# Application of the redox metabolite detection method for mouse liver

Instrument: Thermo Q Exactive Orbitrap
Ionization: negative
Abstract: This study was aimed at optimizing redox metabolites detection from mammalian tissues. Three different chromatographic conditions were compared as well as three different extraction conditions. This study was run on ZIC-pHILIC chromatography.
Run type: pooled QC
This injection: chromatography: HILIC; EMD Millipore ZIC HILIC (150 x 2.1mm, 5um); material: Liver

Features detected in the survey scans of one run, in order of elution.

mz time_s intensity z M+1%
122.985 589 3.1e4 - -
88.988 589 2.5e4 - -
239.202 589 2.3e4 - -
265.164 589 2.0e4 - -
211.145 589 2.0e4 - -
167.108 589 1.9e4 - -
231.006 589 1.6e4 - -
306.057 590 4.4e4 - -
251.024 590 4.3e4 - -
354.073 590 3.2e4 - -
137.041 590 2.8e4 - -
353.201 590 2.7e4 - -
541.002 590 2.5e4 - -
338.963 590 2.3e4 - -
542.007 590 1.9e4 - -
278.529 590 1.8e4 - -
169.135 590 1.7e4 - -
183.139 590 1.6e4 - -
351.058 592 1.0e5 - -
305.065 592 1.0e5 1 13
134.048 592 1.0e5 - -
286.060 592 7.3e4 - -
160.062 592 4.6e4 - -
154.013 592 3.6e4 - -
675.073 592 3.4e4 1 32
211.134 592 3.4e4 - -
221.182 592 3.3e4 - -
174.089 592 2.8e4 - -
340.125 592 2.8e4 - -
112.040 592 2.6e4 - -
320.358 592 2.3e4 3 79
291.160 592 2.0e4 - -
446.034 593 6.9e4 1 17
506.054 593 3.0e4 - -
78.959 593 1.2e5 - -
170.998 593 6.3e4 - -
347.039 593 4.5e4 - -
326.961 593 4.3e4 - -
697.055 593 3.2e4 - -
131.083 593 3.1e4 - -
170.996 593 2.6e4 - -
136.974 593 2.4e4 - -
227.129 593 2.1e4 - -
123.020 593 2.1e4 - -
181.992 593 1.8e4 - -
229.145 593 1.7e4 - -
272.955 593 1.6e4 - -
339.076 595 2.4e4 - -
171.014 595 4.5e4 - -
212.963 595 3.9e4 - -
100.040 595 3.8e4 - -
151.077 595 3.2e4 - -
304.115 595 2.8e4 - -
230.015 595 2.2e4 - -
123.056 595 2.0e4 - -
252.955 595 1.8e4 - -
326.026 595 1.6e4 - -
248.984 596 9.3e4 - -
226.964 596 8.0e4 - -
363.034 596 7.4e4 1 12
386.984 596 5.9e4 - -
248.946 596 5.9e4 - -
300.049 596 5.0e4 - -
537.017 596 3.7e4 - -
201.113 596 3.2e4 - -
232.968 596 2.9e4 - -
211.001 596 2.9e4 - -
183.139 596 2.2e4 - -
314.918 596 2.1e4 - -
207.139 596 2.0e4 - -
401.026 596 1.8e4 - -
424.931 596 1.8e4 - -
380.967 596 1.7e4 - -
558.999 596 1.7e4 - -
152.996 596 1.6e4 - -
140.035 596 1.6e4 - -
423.008 598 1.8e4 - -
232.981 598 8.7e4 - -
214.970 598 6.7e4 - -
254.963 598 5.2e4 - -
408.967 598 3.8e4 - -
210.986 598 3.2e4 - -
208.962 598 2.8e4 - -
274.980 598 2.6e4 - -
141.056 598 2.5e4 - -
402.949 598 2.2e4 - -
466.003 598 2.2e4 - -
86.025 598 2.0e4 - -
396.972 598 1.9e4 - -
385.063 598 1.8e4 - -
298.953 598 1.8e4 - -
161.036 598 1.6e4 - -
320.935 599 1.9e4 - -
73.030 599 1.4e5 - -
367.052 599 9.6e4 - -
96.978 599 8.9e4 - -
193.035 599 3.3e4 - -
464.992 599 2.0e4 - -
298.047 599 1.9e4 - -
126.093 599 1.9e4 - -
385.016 599 1.7e4 - -
207.103 599 1.7e4 - -
236.174 599 1.6e4 - -
78.959 602 8.7e4 - -
130.023 602 4.4e4 - -
194.906 602 4.3e4 - -
139.077 602 2.3e4 - -
179.989 602 2.1e4 - -
288.938 602 2.0e4 - -
173.118 602 2.0e4 - -
144.976 602 2.0e4 - -
294.994 602 1.8e4 - -
181.087 602 1.8e4 - -
346.977 602 1.7e4 - -
266.151 602 1.7e4 - -
90.934 602 1.6e4 - -
77.970 602 1.6e4 - -
495.042 604 3.5e4 - -
116.035 604 2.2e4 - -
112.999 604 2.2e4 - -
378.987 604 1.7e4 - -
273.038 604 1.6e4 - -
345.011 606 1.2e5 1 11
448.005 606 5.4e4 - -
164.057 606 4.8e4 - -
390.982 606 4.4e4 - -
280.023 606 3.7e4 1 25
213.150 606 2.4e4 - -
180.990 606 2.4e4 - -
227.129 606 2.2e4 - -
383.047 606 2.1e4 - -
400.969 606 1.8e4 - -
672.023 606 1.6e4 - -
366.994 607 4.7e4 - -
99.009 608 1.4e5 - -
257.982 608 1.4e5 - -
628.060 608 9.1e4 1 22
203.068 608 4.5e4 - -
650.041 608 4.4e4 - -
426.938 608 2.5e4 - -
260.993 608 2.5e4 - -
259.985 608 2.4e4 - -
142.999 608 2.2e4 - -
108.046 608 2.1e4 - -
168.991 608 2.0e4 - -
149.010 608 2.0e4 - -
416.948 608 2.0e4 - -
192.103 608 1.8e4 - -
294.135 608 1.8e4 - -
149.995 608 1.8e4 - -
215.093 608 1.7e4 - -
313.005 608 1.6e4 - -
308.981 608 1.6e4 - -
428.027 609 3.4e4 - -
111.020 610 4.1e4 - -
130.999 610 3.4e4 - -
185.057 610 3.2e4 - -
357.105 610 3.0e4 - -
157.051 610 2.4e4 - -
442.963 610 2.3e4 - -
123.045 610 1.9e4 - -
487.101 612 9.4e4 1 20
252.994 612 2.5e4 - -
209.030 613 9.9e4 - -
213.002 613 2.8e4 - -
298.914 613 2.5e4 - -
286.061 613 2.2e4 - -
666.008 613 2.0e4 - -
162.983 613 1.9e4 - -
169.098 613 1.7e4 - -
127.004 613 1.7e4 - -
94.977 613 1.7e4 - -
247.171 613 1.6e4 - -
152.981 615 9.0e4 - -
166.015 615 2.2e4 - -
190.919 615 1.8e4 - -
509.083 615 1.7e4 - -
286.970 615 1.6e4 - -
122.968 617 9.8e4 - -
96.977 617 8.6e4 - -
140.036 617 2.0e4 - -
126.020 617 1.9e4 - -
192.973 619 4.8e4 - -
334.896 619 3.3e4 - -
179.989 619 2.6e4 - -
400.868 619 2.0e4 - -
292.892 619 1.9e4 - -
412.986 619 1.8e4 - -
197.082 619 1.7e4 - -
229.145 619 1.7e4 - -
258.039 619 1.6e4 - -
318.966 619 1.6e4 - -
162.960 621 1.2e5 - -
280.905 621 2.8e4 - -
96.009 621 2.5e4 - -
225.186 621 2.2e4 - -
166.041 621 2.1e4 - -
155.000 621 1.7e4 - -
312.902 621 1.6e4 - -
391.004 622 2.9e4 - -
